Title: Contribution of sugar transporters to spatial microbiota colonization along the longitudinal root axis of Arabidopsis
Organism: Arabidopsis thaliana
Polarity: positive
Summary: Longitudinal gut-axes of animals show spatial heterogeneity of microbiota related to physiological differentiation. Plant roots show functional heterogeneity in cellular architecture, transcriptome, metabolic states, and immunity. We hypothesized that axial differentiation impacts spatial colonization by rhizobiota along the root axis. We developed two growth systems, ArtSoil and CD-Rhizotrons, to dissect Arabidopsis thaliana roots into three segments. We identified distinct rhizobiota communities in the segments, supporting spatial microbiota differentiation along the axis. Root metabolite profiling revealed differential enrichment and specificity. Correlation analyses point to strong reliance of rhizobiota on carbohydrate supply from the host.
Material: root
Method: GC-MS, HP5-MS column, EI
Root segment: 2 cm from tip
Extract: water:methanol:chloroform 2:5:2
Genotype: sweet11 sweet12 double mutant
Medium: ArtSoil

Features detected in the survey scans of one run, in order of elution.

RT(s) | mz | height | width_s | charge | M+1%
1102 | 218.0 | 1.9e3 | 2 | - | -
1103 | 126.0 | 1.6e3 | 34 | - | -
1110 | 71.0 | 1.3e3 | 2 | - | -
1113 | 299.0 | 6.9e3 | 2 | 1 | 32
1113 | 305.1 | 1.3e3 | 2 | - | -
1113 | 318.1 | 1.0e4 | 2 | 1 | 32
1113 | 315.1 | 7.1e3 | 2 | 1 | 31
1113 | 389.1 | 2.2e3 | 2 | 1 | 30
1113 | 217.1 | 4.3e3 | 5 | - | -
1113 | 387.2 | 3.5e3 | 2 | 1 | 33
1115 | 129.0 | 2.4e3 | 6 | - | -
1115 | 66.0 | 2.4e3 | 91 | - | -
1118 | 221.0 | 3.1e3 | 2 | - | -
1118 | 295.0 | 1.5e3 | 1 | 1 | 28
1119 | 204.0 | 2.1e3 | 3 | - | -
1122 | 430.1 | 1.4e3 | 1 | 1 | 39
1122 | 245.0 | 1.4e3 | 2 | - | -
1123 | 201.0 | 1.4e3 | 2 | - | -
1123 | 85.1 | 1.8e3 | 2 | - | -
1123 | 71.0 | 1.9e3 | 2 | - | -
1125 | 96.0 | 2.6e3 | 49 | - | -
1126 | 117.0 | 3.0e3 | 3 | - | -
1126 | 401.1 | 1.8e3 | 2 | 1 | 31
1126 | 360.1 | 6.5e3 | 2 | 1 | 31
1126 | 245.0 | 2.9e3 | 2 | - | -
1126 | 316.1 | 1.3e3 | 2 | - | -
1126 | 430.2 | 7.5e3 | 2 | 1 | 34
1126 | 205.1 | 4.4e3 | 2 | - | -
1126 | 103.0 | 4.3e3 | 2 | - | -
1126 | 520.3 | 4.0e3 | 2 | 1 | 49
1126 | 201.0 | 1.6e3 | 2 | - | -
1126 | 206.0 | 1.3e3 | 3 | - | -
1127 | 592.3 | 1.4e3 | 2 | 1 | 52
1127 | 318.1 | 2.4e3 | 10 | - | -
1127 | 519.2 | 1.6e3 | 2 | - | -
1133 | 165.0 | 1.6e3 | 2 | - | -
1135 | 131.0 | 5.8e3 | 3 | - | -
1137 | 204.1 | 2.9e3 | 2 | - | -
1141 | 204.1 | 4.5e3 | 2 | - | -
1142 | 273.1 | 1.8e3 | 1 | - | -
1143 | 363.1 | 1.6e3 | 2 | - | -
1143 | 157.0 | 1.5e3 | 3 | - | -
1144 | 117.0 | 4.9e3 | 2 | - | -
1144 | 116.0 | 2.1e3 | 2 | - | -
1144 | 161.0 | 1.5e3 | 2 | - | -
1146 | 129.0 | 4.8e3 | 2 | - | -
1146 | 243.1 | 4.0e3 | 2 | - | -
1146 | 205.0 | 2.6e3 | 4 | - | -
1146 | 100.0 | 2.3e3 | 2 | - | -
1146 | 172.1 | 9.2e3 | 2 | 1 | 17
1146 | 103.0 | 5.2e3 | 3 | - | -
1146 | 169.0 | 4.6e3 | 2 | 1 | 19
1146 | 200.0 | 3.3e3 | 2 | - | -
1146 | 289.1 | 2.8e3 | 2 | 1 | 32
1146 | 84.0 | 2.4e3 | 2 | - | -
1146 | 219.0 | 2.0e3 | 2 | - | -
1146 | 156.0 | 1.8e3 | 2 | - | -
1146 | 189.0 | 1.7e3 | 2 | - | -
1146 | 229.0 | 1.7e3 | 2 | - | -
1146 | 331.1 | 1.7e3 | 4 | - | -
1146 | 82.0 | 1.6e3 | 2 | - | -
1146 | 157.0 | 1.6e3 | 3 | - | -
1146 | 130.0 | 1.3e3 | 2 | - | -
1146 | 271.1 | 4.6e3 | 2 | 1 | 27
1146 | 204.1 | 4.5e3 | 2 | - | -
1146 | 218.0 | 3.5e3 | 3 | - | -
1146 | 319.1 | 2.2e3 | 2 | - | -
1146 | 245.0 | 1.7e3 | 2 | - | -
1146 | 143.0 | 1.4e3 | 2 | - | -
1147 | 343.0 | 1.4e3 | 2 | - | -
1147 | 505.1 | 1.3e3 | 2 | 1 | 49
1148 | 429.1 | 8.5e3 | 2 | - | -
1148 | 295.1 | 4.3e3 | 2 | 1 | 30
1148 | 431.1 | 3.1e3 | 2 | 1 | 26
1148 | 266.9 | 2.8e3 | 2 | - | -
1148 | 415.0 | 1.8e3 | 2 | - | -
1148 | 341.0 | 4.1e3 | 2 | 1 | 33
1148 | 503.1 | 3.8e3 | 2 | 1 | 53
1148 | 401.0 | 2.0e3 | 2 | 1 | 36
1148 | 369.0 | 1.8e3 | 2 | - | -
1148 | 265.0 | 1.6e3 | 2 | - | -
1148 | 279.0 | 1.3e3 | 2 | - | -
1148 | 430.1 | 4.1e3 | 2 | - | -
1148 | 326.9 | 2.4e3 | 2 | 1 | 29
1156 | 204.0 | 1.9e3 | 5 | - | -
1159 | 206.0 | 1.4e3 | 2 | - | -
1159 | 91.0 | 2.0e3 | 3 | - | -
1160 | 71.0 | 1.9e3 | 2 | - | -
1160 | 203.0 | 1.4e3 | 2 | - | -
1160 | 371.3 | 4.4e3 | 2 | 1 | 33
1160 | 85.0 | 1.8e3 | 2 | - | -
1160 | 101.0 | 1.3e3 | 3 | - | -
1167 | 361.2 | 2.0e3 | 2 | 1 | 29
1171 | 346.1 | 1.4e3 | 2 | 1 | 35
1171 | 68.0 | 1.3e3 | 2 | - | -
1171 | 246.1 | 6.4e3 | 2 | 1 | 25
1171 | 232.1 | 4.6e3 | 2 | - | -
1171 | 221.0 | 2.5e3 | 2 | - | -
1171 | 355.1 | 1.9e3 | 2 | 1 | 40
1171 | 373.2 | 1.8e3 | 2 | - | -
1171 | 142.0 | 1.7e3 | 2 | - | -
1171 | 260.0 | 1.7e3 | 2 | 1 | 25
1171 | 258.0 | 1.6e3 | 1 | - | -
1171 | 157.0 | 1.6e3 | 2 | - | -
1171 | 233.0 | 1.5e3 | 2 | - | -
1171 | 241.1 | 1.3e3 | 2 | - | -
1171 | 82.0 | 1.3e3 | 2 | - | -
1171 | 218.1 | 6.3e3 | 2 | - | -
1171 | 345.1 | 2.6e3 | 2 | - | -
1171 | 219.1 | 2.4e3 | 2 | - | -
1171 | 128.0 | 2.2e3 | 2 | - | -
1171 | 445.1 | 1.3e3 | 1 | 1 | 24
1171 | 273.0 | 1.5e3 | 2 | - | -
1171 | 116.0 | 1.3e3 | 2 | - | -
1171 | 100.0 | 1.3e3 | 3 | - | -
1175 | 145.0 | 1.4e3 | 2 | - | -
1175 | 132.0 | 1.9e3 | 2 | - | -
1175 | 117.0 | 3.7e3 | 2 | - | -
1175 | 397.3 | 1.9e3 | 2 | - | -
1176 | 204.0 | 2.5e3 | 2 | - | -
1180 | 204.1 | 3.9e3 | 2 | - | -
1186 | 129.0 | 4.8e3 | 3 | - | -
1197 | 158.0 | 1.4e3 | 2 | - | -
1197 | 146.1 | 1.3e3 | 2 | - | -
1197 | 149.0 | 8.4e3 | 3 | 1 | 11
1197 | 331.1 | 7.4e3 | 2 | - | -
1197 | 157.0 | 5.0e3 | 2 | - | -
1197 | 267.0 | 4.3e3 | 2 | 1 | 26
1197 | 259.1 | 3.8e3 | 2 | 1 | 23
1197 | 143.0 | 3.7e3 | 2 | 1 | 17
1197 | 305.1 | 3.1e3 | 2 | - | -
1197 | 345.1 | 2.6e3 | 2 | - | -
1197 | 291.1 | 2.6e3 | 2 | - | -
1197 | 81.0 | 1.8e3 | 3 | - | -
1197 | 174.9 | 1.3e3 | 2 | - | -
1198 | 204.1 | 9.2e3 | 2 | - | -
1198 | 205.1 | 7.7e3 | 2 | - | -
1198 | 295.1 | 7.0e3 | 2 | 1 | 31
1198 | 189.0 | 6.4e3 | 2 | - | -
1198 | 131.0 | 6.3e3 | 2 | - | -
1198 | 117.0 | 6.2e3 | 2 | 1 | 14
1198 | 230.1 | 6.2e3 | 2 | - | -
1198 | 245.1 | 6.0e3 | 2 | 1 | 25
1198 | 257.1 | 5.5e3 | 2 | 1 | 27
1198 | 229.1 | 5.2e3 | 2 | - | -
1198 | 231.1 | 4.7e3 | 2 | - | -
1198 | 155.0 | 3.4e3 | 2 | - | -
1198 | 332.1 | 3.1e3 | 2 | - | -
1198 | 369.1 | 3.0e3 | 2 | 1 | 37
1198 | 215.0 | 2.8e3 | 2 | - | -
1198 | 401.0 | 2.5e3 | 2 | 1 | 38
1198 | 265.0 | 2.5e3 | 2 | - | -
1198 | 321.1 | 2.4e3 | 2 | 1 | 36
1198 | 101.0 | 2.3e3 | 2 | - | -
1198 | 145.0 | 2.1e3 | 2 | - | -
1198 | 183.0 | 1.9e3 | 2 | - | -
1198 | 190.0 | 1.8e3 | 2 | - | -
1198 | 247.1 | 1.8e3 | 2 | 1 | 29
1198 | 450.2 | 1.8e3 | 2 | - | -
1198 | 163.0 | 1.8e3 | 3 | - | -
1198 | 89.0 | 1.7e3 | 3 | - | -
1198 | 133.9 | 1.7e3 | 3 | - | -
1198 | 279.0 | 1.6e3 | 2 | - | -
1198 | 324.9 | 1.6e3 | 2 | - | -
1198 | 113.0 | 1.6e3 | 2 | - | -
1198 | 72.0 | 1.5e3 | 2 | - | -
1198 | 435.1 | 1.4e3 | 2 | - | -
1198 | 116.0 | 1.4e3 | 3 | - | -
1198 | 317.1 | 1.4e3 | 2 | - | -
1198 | 142.0 | 1.4e3 | 2 | - | -
1198 | 227.1 | 1.3e3 | 2 | - | -
1198 | 463.1 | 1.3e3 | 1 | - | -
1198 | 198.9 | 1.3e3 | 2 | - | -
1198 | 341.0 | 6.5e3 | 2 | 1 | 37
1198 | 431.1 | 5.9e3 | 2 | 1 | 31
1198 | 320.1 | 5.1e3 | 2 | - | -
1198 | 503.1 | 4.4e3 | 2 | 1 | 52
1198 | 203.1 | 3.5e3 | 2 | - | -
1198 | 415.0 | 2.8e3 | 2 | 1 | 38
1198 | 206.1 | 2.4e3 | 2 | - | -
1198 | 233.0 | 2.2e3 | 2 | - | -
1198 | 333.1 | 2.0e3 | 2 | 1 | 34
1198 | 505.1 | 1.9e3 | 2 | 1 | 34
1198 | 347.1 | 1.8e3 | 2 | 1 | 36
1198 | 306.1 | 1.8e3 | 2 | - | -
1198 | 232.0 | 1.7e3 | 2 | - | -
1198 | 241.0 | 1.6e3 | 2 | - | -
1198 | 293.0 | 1.5e3 | 2 | - | -
1198 | 86.9 | 1.4e3 | 3 | - | -
1198 | 346.0 | 1.4e3 | 3 | - | -
1198 | 173.0 | 1.5e3 | 3 | - | -
1198 | 270.0 | 1.3e3 | 2 | - | -
1199 | 197.0 | 3.3e3 | 2 | - | -
1201 | 85.0 | 1.8e3 | 2 | - | -
1201 | 82.0 | 1.3e3 | 3 | - | -
1201 | 83.1 | 2.9e3 | 2 | - | -
1201 | 145.0 | 2.8e3 | 2 | - | -
1201 | 71.0 | 2.7e3 | 2 | - | -
1201 | 70.0 | 1.9e3 | 2 | - | -
1201 | 159.0 | 1.9e3 | 2 | - | -
